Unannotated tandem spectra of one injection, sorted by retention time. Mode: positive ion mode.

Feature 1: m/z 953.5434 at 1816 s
515.2044;0.119 571.2313;0.258 587.2260;0.790 588.2340;0.260 597.2109;0.073 615.2210;0.179 643.2156;0.792 647.2471;0.071 675.2418;1.000 953.5385;0.264

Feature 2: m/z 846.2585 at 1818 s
59.0498;0.077 184.0732;1.000 185.0766;0.185 239.0948;0.090 355.0694;0.194 359.0280;0.087 551.5027;0.103 573.4865;0.160 679.7708;0.092 788.5167;0.162

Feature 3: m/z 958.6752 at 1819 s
69.0454;0.033 80.9484;0.055 107.9670;0.074 117.0911;0.025 573.4879;0.082 595.4700;0.204 617.4531;0.109 788.5174;0.075 873.6934;1.000 900.7116;0.078

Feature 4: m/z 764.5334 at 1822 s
59.0498;0.046 120.9662;0.476 164.0081;1.000 205.0347;0.078 439.2213;0.057 603.5343;0.471 625.5163;0.739 680.1176;0.072 680.1505;0.044 723.4922;0.209

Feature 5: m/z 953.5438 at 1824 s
515.2050;0.134 571.2313;0.337 587.2261;0.913 588.2340;0.312 597.2102;0.067 615.2206;0.228 643.2157;0.874 647.2468;0.076 675.2419;1.000 953.5397;0.261

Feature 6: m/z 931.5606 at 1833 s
80.9484;0.080 565.2443;1.000 566.2521;0.584 593.2390;0.255 621.2339;0.172 625.2650;0.094 635.2495;0.082 653.2599;0.427 844.5494;0.050 873.6931;0.152

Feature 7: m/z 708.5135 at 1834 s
75.8908;0.077 405.9526;0.079 439.2028;0.092 495.2651;0.811 551.3281;1.000 607.3907;0.800 663.4532;0.264 677.4807;0.078 679.3055;0.127 679.3364;0.140

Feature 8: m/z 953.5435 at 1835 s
515.2049;0.108 571.2308;0.249 587.2260;0.691 588.2336;0.299 597.2101;0.077 615.2208;0.207 625.2038;0.075 643.2155;0.716 675.2415;1.000 953.5402;0.229

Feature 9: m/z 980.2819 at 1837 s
91.0578;0.197 114.0735;0.173 167.0553;0.396 225.0427;0.362 239.0948;0.686 299.0616;1.000 355.0696;0.558 359.0282;0.784 415.0360;0.271 429.0885;0.244

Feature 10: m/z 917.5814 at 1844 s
493.2237;0.151 565.2444;0.183 566.2521;0.100 579.2604;0.227 611.2864;0.052 638.2733;0.324 639.2809;1.000 681.2272;0.049 889.5827;0.099 917.5792;0.124

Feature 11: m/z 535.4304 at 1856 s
81.0703;0.266 95.0859;0.592 121.1013;0.458 133.1014;0.265 147.1168;0.331 157.1011;0.265 177.1638;0.250 197.1324;0.279 304.3772;0.295 535.4298;1.000

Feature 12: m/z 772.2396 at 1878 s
167.9795;0.094 184.0732;1.000 185.0765;0.180 185.9902;0.051 186.0774;0.064 195.0026;0.032 217.7514;0.091 217.7576;0.087 299.0611;0.029 631.5656;0.054

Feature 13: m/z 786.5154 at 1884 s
109.1014;0.055 167.9795;0.120 184.0732;1.000 185.9902;0.080 188.0317;0.166 439.2219;0.095 443.2530;0.059 504.2460;0.110 603.5344;0.362 680.1756;0.052

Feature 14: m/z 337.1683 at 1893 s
189.0055;0.432 225.0418;0.350 232.8703;0.312 239.0575;0.234 272.8652;0.882 290.8757;1.000 295.8812;0.498 313.8917;0.511 335.1512;0.262 337.1669;0.633

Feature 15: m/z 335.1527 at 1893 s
189.0055;0.119 225.0417;0.148 230.8741;0.347 252.8583;0.133 253.8900;0.132 270.8689;0.882 279.0887;0.108 288.8794;1.000 293.8849;0.487 311.8954;0.459

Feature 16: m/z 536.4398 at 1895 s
86.9864;0.055 119.0857;0.058 214.9369;0.516 214.9435;0.531 271.9829;0.079 444.3749;0.080 449.8279;0.161 467.8381;1.000 475.1542;0.073 490.8550;0.085

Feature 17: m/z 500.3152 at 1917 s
86.0969;0.229 163.0153;0.097 181.0260;0.037 353.8467;0.035 405.3536;0.046 405.4381;0.036 405.4665;0.041 417.4922;0.035 441.2401;0.204 500.3130;1.000

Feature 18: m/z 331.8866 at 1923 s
214.9422;0.128 214.9488;0.049 285.8528;0.314 285.8815;0.050 290.8586;0.054 303.8634;0.090 308.8688;1.000 308.8997;0.351 326.9104;0.054 331.8847;0.500

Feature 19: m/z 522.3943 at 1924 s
184.0732;0.103 215.1765;0.338 215.1835;1.000 217.7555;0.101 304.3651;0.114 331.7433;0.069 335.2146;0.070 350.3778;0.245 368.3883;0.110 491.5352;0.069

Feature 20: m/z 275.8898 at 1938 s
208.8829;0.366 211.9271;0.687 226.8934;0.687 229.9377;0.202 234.9432;0.332 249.9094;0.189 252.8727;1.000 252.8837;0.354 252.9220;0.212 275.8887;0.513

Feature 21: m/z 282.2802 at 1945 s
213.8887;0.252 218.8676;0.108 231.8994;1.000 235.8814;0.119 236.8783;0.459 241.8836;0.577 249.9099;0.125 254.9152;0.364 259.8943;0.959 282.2790;0.146

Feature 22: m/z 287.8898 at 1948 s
208.8826;0.214 223.9194;1.000 223.9295;0.200 226.8933;0.405 236.8778;0.401 246.9353;0.294 254.8884;0.451 264.8727;0.832 282.8833;0.602 287.8889;0.310

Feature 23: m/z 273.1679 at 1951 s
208.8829;0.060 208.9548;0.060 209.9514;0.122 216.9017;0.052 226.8934;0.093 231.8990;0.278 249.8785;0.051 249.9095;0.390 249.9254;0.140 273.1670;1.000

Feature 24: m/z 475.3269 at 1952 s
217.7649;0.186 217.7709;0.432 217.7795;0.066 264.8727;0.151 267.8231;0.071 282.8834;0.067 347.3567;0.075 406.2812;0.068 406.3368;0.100 475.3256;1.000

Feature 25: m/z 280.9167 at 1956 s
211.8938;0.267 229.9044;0.932 234.8834;0.452 239.8887;0.560 247.9150;0.120 252.9203;0.339 257.8992;1.000 257.9674;0.162 271.8947;0.123 280.9153;0.473

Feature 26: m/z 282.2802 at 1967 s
213.8888;0.266 218.8677;0.123 231.8994;0.988 235.8815;0.061 236.8784;0.469 241.8837;0.579 249.9100;0.113 254.9153;0.243 259.8943;1.000 282.2791;0.099

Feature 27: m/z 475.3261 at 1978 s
246.8624;0.023 264.8727;0.188 282.8834;0.108 308.8079;0.022 316.7968;0.024 318.7921;0.028 334.8070;0.055 336.8019;0.051 357.8226;0.024 475.3251;1.000

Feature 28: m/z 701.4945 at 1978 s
197.9278;0.035 215.1929;0.033 353.9211;0.035 405.6800;0.046 405.7141;0.039 405.7294;0.052 405.7430;0.032 461.8430;0.035 612.2815;0.033 701.4935;1.000

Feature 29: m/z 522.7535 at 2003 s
215.2150;1.000 215.2219;0.172 217.8001;0.098 217.8088;0.077 217.8135;0.067 277.9799;0.083 277.9884;0.074 304.3658;0.102 364.4186;0.060 453.7296;0.221

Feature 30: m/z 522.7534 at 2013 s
215.2114;0.135 215.2177;1.000 215.2251;0.219 215.2298;0.129 217.7989;0.098 217.8035;0.136 217.8081;0.109 277.8805;0.088 304.3777;0.100 453.7300;0.146

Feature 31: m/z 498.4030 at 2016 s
217.8010;0.184 217.8057;0.225 217.8105;0.156 277.8472;0.164 277.8840;0.147 336.8031;0.407 411.8109;0.109 429.7669;0.342 435.3318;0.212 453.3432;1.000

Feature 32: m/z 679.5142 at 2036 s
209.1645;0.070 218.2497;0.108 218.2565;0.150 326.2795;0.046 336.2279;0.040 405.6578;0.039 435.3324;0.048 436.3164;0.064 661.5003;0.229 679.5111;1.000

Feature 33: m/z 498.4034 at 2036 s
308.8072;0.126 318.7920;0.200 336.8024;0.505 354.8138;0.080 408.7321;0.122 426.7441;0.133 429.7671;0.259 435.3333;0.270 447.7770;0.092 453.3433;1.000

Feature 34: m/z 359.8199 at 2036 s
251.8469;0.323 269.8573;0.210 298.8232;0.177 301.8474;0.278 308.8076;1.000 314.8182;0.213 318.7921;0.306 326.8181;0.579 336.8024;0.756 341.8422;0.750

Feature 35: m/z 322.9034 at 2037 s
214.8961;0.665 232.9069;0.359 251.8888;0.368 253.8805;0.550 264.8963;0.234 266.9121;0.577 276.8967;0.717 294.9073;1.000 299.9081;0.399 304.8527;0.202

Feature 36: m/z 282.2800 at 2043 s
215.9013;0.068 226.8933;0.085 235.8701;0.119 236.8779;0.135 247.2419;0.052 253.8805;1.000 254.8882;0.137 263.9051;0.083 264.8727;0.391 282.2790;0.179

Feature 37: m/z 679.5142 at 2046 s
100.1125;0.037 209.1649;0.055 217.1894;0.332 336.2279;0.048 406.1767;0.055 406.1913;0.044 452.3595;0.058 659.0203;0.034 661.5006;0.195 679.5114;1.000

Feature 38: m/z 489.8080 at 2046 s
280.8672;0.285 318.7917;0.505 336.8025;0.491 363.7901;1.000 381.8000;0.788 406.1184;0.281 406.1326;0.293 408.7868;0.593 426.7969;0.956 489.8062;0.905

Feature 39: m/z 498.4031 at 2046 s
217.7985;0.109 304.3661;0.144 308.8078;0.202 318.7925;0.349 336.8025;0.530 426.7427;0.176 429.7672;0.455 435.3327;0.300 447.7776;0.115 453.3430;1.000

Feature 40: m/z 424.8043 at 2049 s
217.1326;0.163 288.8015;0.062 306.8123;0.322 316.7967;0.559 324.8228;0.177 334.8071;1.000 352.8184;0.079 361.7941;0.172 379.8048;0.254 424.8026;0.061

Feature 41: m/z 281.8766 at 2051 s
90.9770;0.022 197.8908;0.053 215.8169;0.020 215.9013;0.047 235.8700;0.119 247.2420;0.016 253.8804;1.000 263.9051;0.131 264.8726;0.026 281.8755;0.060

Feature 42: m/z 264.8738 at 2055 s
169.9327;0.143 183.9121;0.288 201.9226;0.315 219.9332;0.170 223.9069;0.172 226.8934;0.174 236.8779;0.116 241.9174;1.000 254.8884;0.160 264.8727;0.158

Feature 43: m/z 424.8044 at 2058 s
306.8121;0.408 316.7967;0.545 324.8228;0.178 334.8072;1.000 336.8026;0.054 352.8177;0.068 361.7942;0.116 379.8047;0.223 383.7938;0.061 424.8023;0.093

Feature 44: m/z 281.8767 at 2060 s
90.9771;0.028 197.8908;0.047 215.9013;0.048 235.8700;0.117 247.2419;0.022 253.8805;1.000 263.9051;0.190 264.8729;0.024 265.2523;0.018 281.8756;0.061

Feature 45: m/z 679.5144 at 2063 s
146.8830;0.035 209.1646;0.105 218.2616;0.277 329.1245;0.035 336.2278;0.058 435.3325;0.073 452.3600;0.047 661.5005;0.196 666.7222;0.037 679.5112;1.000

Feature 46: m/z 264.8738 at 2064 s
169.9327;0.134 183.9120;0.277 201.9225;0.289 219.9331;0.171 223.9069;0.180 226.8934;0.118 229.9175;0.113 241.9174;1.000 254.8883;0.097 264.8727;0.106

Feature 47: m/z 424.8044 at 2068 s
217.1374;0.238 280.8675;0.054 306.8122;0.360 316.7967;0.444 324.8227;0.177 334.8071;1.000 352.8179;0.053 361.7938;0.129 379.8048;0.191 424.8025;0.069

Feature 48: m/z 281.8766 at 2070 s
90.9771;0.040 197.8906;0.034 215.9013;0.054 227.8932;0.021 235.8700;0.107 240.9334;0.021 253.8805;1.000 263.9052;0.226 264.8727;0.028 281.8757;0.069

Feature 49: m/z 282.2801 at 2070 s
215.9013;0.055 226.8934;0.072 235.8702;0.121 236.8779;0.089 247.2420;0.068 253.8806;1.000 254.8884;0.087 263.9051;0.199 264.8727;0.249 282.2791;0.239

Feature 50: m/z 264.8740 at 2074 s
169.9328;0.152 183.9121;0.312 201.9226;0.284 219.9332;0.168 223.9069;0.186 226.8935;0.084 229.9176;0.107 241.9175;1.000 254.8884;0.077 264.8727;0.091

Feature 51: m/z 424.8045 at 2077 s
217.1369;0.086 217.1435;0.177 306.8123;0.347 316.7967;0.473 324.8228;0.182 334.8071;1.000 336.8022;0.057 352.8179;0.057 361.7945;0.128 379.8051;0.247

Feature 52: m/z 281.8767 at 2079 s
90.9771;0.039 197.8907;0.041 215.8211;0.031 215.9015;0.046 235.8701;0.117 240.9335;0.025 247.2418;0.027 253.8805;1.000 263.9052;0.324 281.8756;0.056

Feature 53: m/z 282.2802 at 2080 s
215.9014;0.057 226.8935;0.072 235.8702;0.113 236.8781;0.068 253.8806;1.000 254.8884;0.073 263.9052;0.270 264.8729;0.214 265.2526;0.062 282.2792;0.261

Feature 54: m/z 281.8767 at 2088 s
90.9771;0.044 197.8909;0.039 215.9014;0.049 226.8935;0.023 235.8700;0.121 240.9335;0.022 247.2419;0.028 253.8805;1.000 263.9052;0.401 281.8759;0.059

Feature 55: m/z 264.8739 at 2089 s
169.9328;0.144 183.9121;0.273 201.9226;0.296 203.9382;0.068 219.9332;0.162 223.9069;0.182 226.8934;0.071 229.9175;0.112 241.9174;1.000 264.8728;0.062

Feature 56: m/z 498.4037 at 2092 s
217.8000;0.173 217.8086;0.228 304.3771;0.239 336.8023;0.285 404.7199;0.192 404.7598;0.167 404.8083;0.159 429.7668;0.675 435.3318;0.345 453.3430;1.000

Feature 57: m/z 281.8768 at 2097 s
90.9771;0.060 197.8907;0.043 215.9012;0.060 227.8934;0.024 235.8700;0.122 247.2417;0.027 253.8804;1.000 263.9050;0.417 265.2521;0.029 281.8759;0.057

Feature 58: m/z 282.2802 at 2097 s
197.8906;0.063 235.8699;0.102 236.8779;0.076 247.2418;0.085 253.8804;1.000 254.8882;0.068 263.9050;0.376 264.8726;0.218 265.2523;0.076 282.2789;0.320

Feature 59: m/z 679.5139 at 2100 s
209.1647;0.063 210.1491;0.061 216.9214;0.479 304.3658;0.052 336.2282;0.095 405.8037;0.060 435.3335;0.075 452.3590;0.050 661.5006;0.254 679.5110;1.000

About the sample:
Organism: Euploea core
Mass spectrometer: Q Exactive
Study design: Untargeted metabolomics of a gut segment (midgut, MG1) from the butterfly Euploea core.
Dataset: Euploeacore ECMG1gutsegment untargeted mzxml
Accession: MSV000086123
